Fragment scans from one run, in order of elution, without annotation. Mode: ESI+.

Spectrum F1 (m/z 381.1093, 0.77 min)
[264.880,487]
[245.068,503]
[245.046,545]
[237.068,454]
[223.098,999]
[206.095,454]
[186.983,660]
[183.103,595]
[181.085,487]
[176.984,503]
[166.875,512]
[140.068,561]
[115.107,570]
[99.045,520]

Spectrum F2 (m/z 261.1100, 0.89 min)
[261.113,999]
[245.170,129]
[243.131,115]
[233.045,141]
[199.056,117]
[172.006,113]
[163.007,157]
[162.031,109]
[157.085,123]
[149.095,127]
[143.107,113]
[121.104,125]
[121.088,103]
[104.967,123]

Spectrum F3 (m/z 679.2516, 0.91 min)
[445.019,42]
[367.142,63]
[366.140,155]
[365.136,999]
[364.378,44]
[339.106,37]
[338.108,169]
[337.145,45]
[337.106,632]
[332.146,40]
[288.983,36]
[249.032,40]
[233.075,37]
[188.069,50]

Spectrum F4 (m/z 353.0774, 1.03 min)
[351.210,733]
[334.309,708]
[294.080,771]
[290.160,758]
[235.092,758]
[224.096,784]
[200.131,721]
[191.036,885]
[175.108,999]
[163.078,835]
[163.040,784]
[158.115,860]
[140.070,847]
[107.038,758]

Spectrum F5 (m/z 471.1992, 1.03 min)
[338.105,363]
[337.104,999]
[295.060,143]
[262.108,156]
[261.111,669]
[256.137,148]
[243.067,176]
[240.089,133]
[233.077,457]
[164.075,138]
[157.080,130]
[157.025,138]
[149.056,133]
[86.097,153]

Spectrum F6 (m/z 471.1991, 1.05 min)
[338.108,636]
[337.105,956]
[285.012,252]
[283.059,265]
[268.151,256]
[261.112,999]
[252.106,248]
[232.008,265]
[195.076,312]
[163.116,248]
[149.060,457]
[141.112,303]
[132.098,517]
[130.123,248]

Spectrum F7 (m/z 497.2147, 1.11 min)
[365.136,115]
[338.111,292]
[337.844,98]
[337.103,999]
[319.090,95]
[303.028,92]
[297.160,100]
[281.053,101]
[253.928,90]
[221.074,104]
[210.986,90]
[185.079,275]
[183.099,168]
[176.921,104]

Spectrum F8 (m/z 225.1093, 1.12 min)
[225.108,999]
[209.155,625]
[204.093,464]
[183.104,393]
[183.030,464]
[179.056,574]
[163.119,419]
[161.054,380]
[151.038,406]
[149.138,432]
[131.095,393]
[119.047,445]
[114.090,458]
[111.042,490]

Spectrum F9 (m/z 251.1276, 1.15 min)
[251.126,999]
[217.105,476]
[212.087,429]
[209.956,530]
[207.105,362]
[189.164,469]
[187.024,355]
[183.100,389]
[179.103,583]
[152.048,563]
[148.009,375]
[139.051,496]
[117.974,456]
[90.054,463]

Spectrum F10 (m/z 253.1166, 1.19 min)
[215.152,913]
[206.029,970]
[201.066,999]
[193.115,814]
[181.149,657]
[179.082,956]
[166.089,871]
[163.070,685]
[139.046,685]
[126.098,685]
[118.088,685]
[105.047,942]
[99.083,999]
[81.067,856]

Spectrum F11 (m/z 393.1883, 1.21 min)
[370.203,118]
[370.088,108]
[266.075,93]
[261.115,106]
[234.083,272]
[233.078,999]
[229.060,115]
[189.072,115]
[186.997,115]
[181.086,91]
[178.126,108]
[160.993,115]
[149.022,111]
[82.010,96]

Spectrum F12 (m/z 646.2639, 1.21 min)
[471.092,118]
[450.066,129]
[435.112,125]
[408.188,135]
[365.139,133]
[337.106,684]
[335.153,123]
[333.163,135]
[332.144,407]
[329.172,186]
[315.158,151]
[315.121,429]
[267.198,123]
[149.060,999]

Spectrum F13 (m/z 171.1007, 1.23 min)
[171.105,999]
[155.072,794]
[154.127,516]
[153.050,557]
[152.073,590]
[149.984,565]
[144.858,614]
[127.037,524]
[125.093,540]
[125.067,581]
[125.055,500]
[112.843,508]
[109.066,827]
[95.053,606]

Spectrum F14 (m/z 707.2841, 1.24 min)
[507.086,180]
[493.190,165]
[375.046,153]
[367.142,193]
[366.137,235]
[365.134,999]
[349.202,165]
[345.017,235]
[333.129,156]
[332.157,190]
[314.833,184]
[215.030,202]
[163.078,220]
[160.991,175]

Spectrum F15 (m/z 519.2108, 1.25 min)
[375.049,196]
[338.114,215]
[337.101,272]
[243.052,183]
[233.075,187]
[217.040,202]
[205.120,199]
[205.095,929]
[201.133,183]
[189.072,187]
[188.070,999]
[183.105,187]
[160.074,183]
[159.089,218]

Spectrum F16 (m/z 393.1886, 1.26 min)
[345.054,106]
[332.128,132]
[265.012,104]
[261.110,144]
[261.079,195]
[257.089,108]
[238.024,111]
[235.057,111]
[234.120,123]
[234.080,183]
[233.133,113]
[233.080,999]
[183.101,253]
[167.067,103]

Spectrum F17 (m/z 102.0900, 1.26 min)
[102.089,999]
[97.029,378]
[94.944,506]
[88.022,794]
[84.957,352]
[83.088,500]

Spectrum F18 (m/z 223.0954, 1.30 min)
[223.092,999]
[207.146,286]
[195.140,220]
[189.123,239]
[177.087,216]
[166.126,216]
[165.059,225]
[141.091,239]
[129.064,225]
[111.047,249]
[105.026,225]
[101.060,281]
[97.968,263]
[88.110,249]

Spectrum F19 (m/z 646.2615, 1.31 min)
[426.945,154]
[394.094,142]
[361.092,147]
[337.102,618]
[332.150,279]
[316.124,260]
[315.123,639]
[283.052,140]
[251.063,140]
[243.071,144]
[205.097,135]
[161.023,180]
[149.060,999]
[83.909,180]

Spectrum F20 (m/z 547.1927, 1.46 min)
[463.032,25]
[339.118,63]
[338.108,126]
[337.107,999]
[336.847,24]
[329.178,23]
[326.044,24]
[307.124,30]
[292.259,25]
[233.079,145]
[232.948,24]
[211.035,24]
[150.069,24]
[118.088,22]

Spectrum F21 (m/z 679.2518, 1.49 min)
[485.162,31]
[367.195,33]
[367.169,33]
[366.141,196]
[365.135,999]
[355.282,33]
[354.691,33]
[338.110,99]
[337.106,498]
[302.955,35]
[299.041,36]
[277.068,43]
[243.102,50]
[240.203,42]

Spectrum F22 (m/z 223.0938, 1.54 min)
[223.093,999]
[207.176,359]
[191.030,353]
[179.117,398]
[178.041,444]
[177.053,359]
[172.050,542]
[169.084,477]
[163.154,438]
[163.131,385]
[141.954,372]
[137.042,372]
[119.091,366]
[101.059,418]

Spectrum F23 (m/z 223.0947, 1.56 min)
[223.096,999]
[207.160,275]
[190.053,235]
[187.103,210]
[180.086,214]
[166.095,202]
[162.977,202]
[159.967,218]
[156.107,214]
[149.112,202]
[143.107,239]
[141.959,230]
[105.030,275]
[99.079,214]

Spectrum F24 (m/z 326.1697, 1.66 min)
[326.167,842]
[251.066,487]
[235.146,726]
[212.065,495]
[208.157,875]
[186.969,512]
[169.090,487]
[156.077,999]
[144.098,462]
[137.059,545]
[112.071,487]
[110.070,471]
[96.061,487]
[93.015,553]

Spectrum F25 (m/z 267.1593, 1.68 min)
[255.139,676]
[254.077,666]
[249.147,999]
[246.804,709]
[234.130,666]
[233.151,644]
[226.994,633]
[213.015,902]
[209.116,934]
[207.060,676]
[185.136,741]
[176.965,773]
[172.086,816]
[113.026,666]

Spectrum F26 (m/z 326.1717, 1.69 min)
[326.172,999]
[275.050,401]
[267.266,389]
[236.178,447]
[197.080,383]
[170.071,395]
[166.062,441]
[156.086,407]
[149.066,407]
[149.022,407]
[138.103,366]
[112.088,441]
[110.075,401]
[81.069,407]

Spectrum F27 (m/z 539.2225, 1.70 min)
[399.098,96]
[338.111,121]
[337.105,999]
[330.803,120]
[327.108,88]
[320.274,121]
[311.074,98]
[293.140,87]
[288.928,98]
[227.126,93]
[225.110,371]
[223.092,200]
[185.077,83]
[149.053,86]

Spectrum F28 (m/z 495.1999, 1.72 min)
[338.116,113]
[337.104,999]
[271.269,71]
[261.108,90]
[253.016,69]
[251.091,71]
[233.081,76]
[227.085,118]
[199.106,76]
[194.056,77]
[186.087,79]
[185.079,164]
[181.079,102]
[133.045,72]

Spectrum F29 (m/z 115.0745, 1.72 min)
[115.076,999]
[97.870,115]
[97.067,264]
[96.080,218]

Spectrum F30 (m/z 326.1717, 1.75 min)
[326.173,999]
[324.188,310]
[285.073,359]
[267.117,300]
[239.191,310]
[217.026,325]
[175.143,305]
[156.074,512]
[153.094,305]
[150.067,310]
[145.069,340]
[138.099,305]
[124.090,315]
[90.950,389]

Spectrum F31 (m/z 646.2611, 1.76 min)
[571.106,172]
[384.104,172]
[383.193,170]
[337.104,711]
[335.151,159]
[334.149,164]
[332.156,326]
[316.116,310]
[315.122,619]
[306.147,156]
[244.132,162]
[151.070,221]
[150.061,312]
[149.060,999]

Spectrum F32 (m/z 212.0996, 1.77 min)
[195.102,82]
[194.111,48]
[193.080,50]
[193.052,81]
[189.000,48]
[167.068,45]
[150.062,186]
[149.061,999]
[123.047,57]
[120.084,54]
[107.055,49]
[106.035,138]
[105.034,354]
[97.067,45]

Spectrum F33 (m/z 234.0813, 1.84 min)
[234.081,999]
[204.099,252]
[202.073,236]
[199.139,212]
[198.151,228]
[181.083,244]
[177.174,252]
[167.072,260]
[149.063,208]
[138.099,236]
[133.103,212]
[132.959,288]
[117.088,232]
[111.082,292]

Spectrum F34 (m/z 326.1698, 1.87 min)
[326.170,999]
[291.195,264]
[279.166,344]
[215.065,327]
[208.137,285]
[183.100,239]
[182.084,281]
[176.070,285]
[175.096,298]
[167.034,269]
[155.993,273]
[114.090,264]
[110.073,277]
[95.058,294]

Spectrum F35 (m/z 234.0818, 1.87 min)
[234.080,999]
[225.064,276]
[224.081,386]
[216.961,321]
[188.131,276]
[169.069,467]
[155.110,291]
[149.102,291]
[139.077,326]
[137.026,402]
[133.016,326]
[125.057,286]
[105.053,311]
[105.032,311]

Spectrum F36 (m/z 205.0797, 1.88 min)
[205.080,999]
[195.048,122]
[188.073,147]
[187.096,459]
[178.066,188]
[169.086,284]
[151.074,344]
[141.091,254]
[124.086,117]
[118.058,111]
[105.073,109]
[105.032,105]
[100.086,111]
[95.084,199]

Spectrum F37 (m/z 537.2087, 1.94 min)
[501.212,50]
[379.179,48]
[365.141,52]
[339.104,56]
[338.184,51]
[338.108,268]
[337.105,999]
[299.147,44]
[226.109,40]
[225.108,240]
[223.092,48]
[188.124,85]
[184.102,41]
[132.099,43]

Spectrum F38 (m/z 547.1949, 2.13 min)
[365.135,73]
[340.146,57]
[338.107,242]
[337.107,999]
[325.161,63]
[286.167,53]
[283.148,57]
[233.078,82]
[232.154,48]
[225.076,102]
[221.041,90]
[170.790,43]
[149.919,46]
[118.047,47]

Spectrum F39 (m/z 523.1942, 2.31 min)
[446.144,45]
[365.141,86]
[338.106,316]
[337.105,999]
[311.132,55]
[288.182,40]
[282.148,45]
[267.185,40]
[263.148,40]
[247.122,62]
[215.144,43]
[213.113,44]
[209.079,107]
[158.080,40]

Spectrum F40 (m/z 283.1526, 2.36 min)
[283.150,999]
[267.167,237]
[266.145,169]
[265.139,593]
[247.241,286]
[238.116,289]
[219.101,213]
[201.150,180]
[199.103,187]
[177.113,182]
[165.092,180]
[155.083,169]
[149.092,185]
[107.084,180]

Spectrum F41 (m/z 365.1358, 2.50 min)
[365.133,999]
[363.239,125]
[363.198,110]
[310.173,110]
[265.141,133]
[207.108,93]
[204.064,108]
[202.156,90]
[198.058,98]
[196.143,92]
[163.134,93]
[148.077,108]
[133.034,90]
[99.045,93]

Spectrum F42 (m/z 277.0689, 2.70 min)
[277.068,999]
[260.151,100]
[259.152,100]
[258.176,134]
[249.064,127]
[241.142,170]
[228.062,84]
[223.132,87]
[192.098,85]
[188.162,90]
[188.130,82]
[185.123,82]
[177.117,84]
[129.055,185]

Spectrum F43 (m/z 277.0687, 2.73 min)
[277.069,999]
[273.095,370]
[259.152,479]
[249.042,284]
[242.144,402]
[241.142,321]
[233.131,487]
[186.084,300]
[155.105,300]
[141.102,300]
[125.094,475]
[107.086,317]
[97.096,284]
[95.084,313]

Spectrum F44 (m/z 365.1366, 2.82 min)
[365.137,999]
[363.229,113]
[320.238,103]
[311.220,108]
[293.212,101]
[257.137,101]
[206.060,97]
[181.099,94]
[169.124,134]
[168.068,117]
[167.070,328]
[136.027,103]
[124.093,107]
[107.084,103]

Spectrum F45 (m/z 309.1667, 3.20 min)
[309.168,999]
[307.152,725]
[294.190,152]
[291.205,162]
[273.082,166]
[249.183,190]
[233.118,211]
[217.157,190]
[172.087,160]
[162.978,207]
[127.116,156]
[122.059,152]
[107.086,160]
[97.066,145]

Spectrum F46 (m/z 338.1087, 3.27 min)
[338.107,999]
[327.205,149]
[321.170,246]
[303.131,151]
[301.163,166]
[283.156,174]
[224.137,145]
[209.119,279]
[192.111,149]
[181.123,164]
[161.060,178]
[159.027,160]
[151.080,157]
[82.098,149]

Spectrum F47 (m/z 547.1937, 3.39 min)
[339.142,33]
[339.110,58]
[338.107,141]
[337.164,39]
[337.105,999]
[336.186,38]
[335.180,49]
[335.150,38]
[333.198,42]
[302.077,34]
[265.135,30]
[234.079,36]
[233.118,35]
[233.078,122]

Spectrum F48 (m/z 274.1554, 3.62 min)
[274.155,999]
[272.228,99]
[257.089,112]
[256.146,114]
[255.158,111]
[234.078,82]
[217.096,86]
[199.080,143]
[184.088,83]
[179.138,81]
[163.108,86]
[159.162,93]
[121.106,165]
[109.063,86]

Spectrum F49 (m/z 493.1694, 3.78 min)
[493.168,999]
[491.264,235]
[474.305,73]
[463.253,70]
[406.668,72]
[345.159,95]
[321.173,86]
[275.156,76]
[267.159,79]
[263.125,67]
[245.140,114]
[208.109,89]
[184.076,134]
[87.048,67]

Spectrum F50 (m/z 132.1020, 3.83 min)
[132.104,999]
[116.103,165]
[105.071,165]
[87.046,147]
[86.096,897]

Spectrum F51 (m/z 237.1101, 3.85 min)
[237.112,999]
[218.113,239]
[215.074,326]
[209.116,227]
[202.025,299]
[179.110,247]
[177.087,299]
[176.110,227]
[163.075,482]
[148.079,259]
[125.093,283]
[121.104,227]
[105.032,697]
[101.949,243]

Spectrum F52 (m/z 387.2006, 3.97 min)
[387.199,999]
[385.219,248]
[369.261,323]
[369.239,257]
[351.218,699]
[335.217,257]
[293.176,315]
[287.117,234]
[241.128,283]
[227.129,419]
[223.130,271]
[209.114,251]
[199.100,274]
[95.047,303]

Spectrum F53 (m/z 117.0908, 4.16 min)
[117.087,770]
[97.200,918]
[94.001,999]

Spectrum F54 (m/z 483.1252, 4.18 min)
[483.125,999]
[481.277,268]
[481.244,189]
[445.235,227]
[427.237,165]
[335.111,459]
[295.122,186]
[277.066,247]
[261.112,216]
[226.176,172]
[163.073,178]
[149.023,169]
[141.095,169]
[99.047,232]

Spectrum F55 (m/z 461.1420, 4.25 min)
[461.144,999]
[459.256,122]
[459.142,588]
[445.243,119]
[261.111,145]
[250.090,234]
[245.138,136]
[215.089,119]
[207.067,148]
[173.095,286]
[155.109,91]
[147.080,98]
[132.102,197]
[107.049,108]

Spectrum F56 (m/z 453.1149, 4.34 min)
[453.116,999]
[451.267,555]
[450.265,92]
[436.734,84]
[423.730,86]
[305.103,425]
[265.103,86]
[247.060,86]
[239.120,94]
[219.139,84]
[207.063,591]
[189.087,86]
[149.024,229]
[93.074,88]

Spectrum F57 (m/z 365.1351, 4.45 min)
[365.135,999]
[363.200,122]
[347.221,130]
[345.157,92]
[304.229,89]
[248.311,93]
[237.013,98]
[233.163,90]
[190.119,90]
[181.131,98]
[152.927,82]
[147.123,85]
[143.106,82]
[108.077,88]

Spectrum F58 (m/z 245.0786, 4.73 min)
[245.076,999]
[230.744,149]
[229.156,165]
[227.108,173]
[227.087,165]
[211.133,184]
[210.161,170]
[209.157,143]
[193.118,149]
[183.113,146]
[153.094,167]
[146.997,151]
[127.849,138]
[86.099,200]

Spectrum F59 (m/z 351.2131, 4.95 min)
[351.211,999]
[349.200,348]
[348.978,206]
[333.297,278]
[329.218,214]
[298.175,196]
[255.174,214]
[218.075,214]
[210.100,221]
[172.073,231]
[159.124,209]
[119.087,174]
[112.094,169]
[93.071,186]

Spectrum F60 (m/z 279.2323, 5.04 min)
[279.234,999]
[263.163,311]
[261.224,516]
[261.150,287]
[235.147,348]
[233.136,410]
[219.130,332]
[203.081,319]
[153.139,299]
[135.116,479]
[127.111,835]
[121.099,451]
[111.114,279]
[106.952,328]

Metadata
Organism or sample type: Homo sapiens
Acquired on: maXis
Study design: Skin and surface swab metabolomics of surfers sampled, covering body sites and the surfboard. The design compares body site and surfboard across volunteers.
Preparation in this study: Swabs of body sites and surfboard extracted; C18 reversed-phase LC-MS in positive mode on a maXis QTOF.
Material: surfboard surface swab
Method: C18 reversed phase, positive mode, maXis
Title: Surferbiome Ireland
Keywords: surfer, american gut
MassIVE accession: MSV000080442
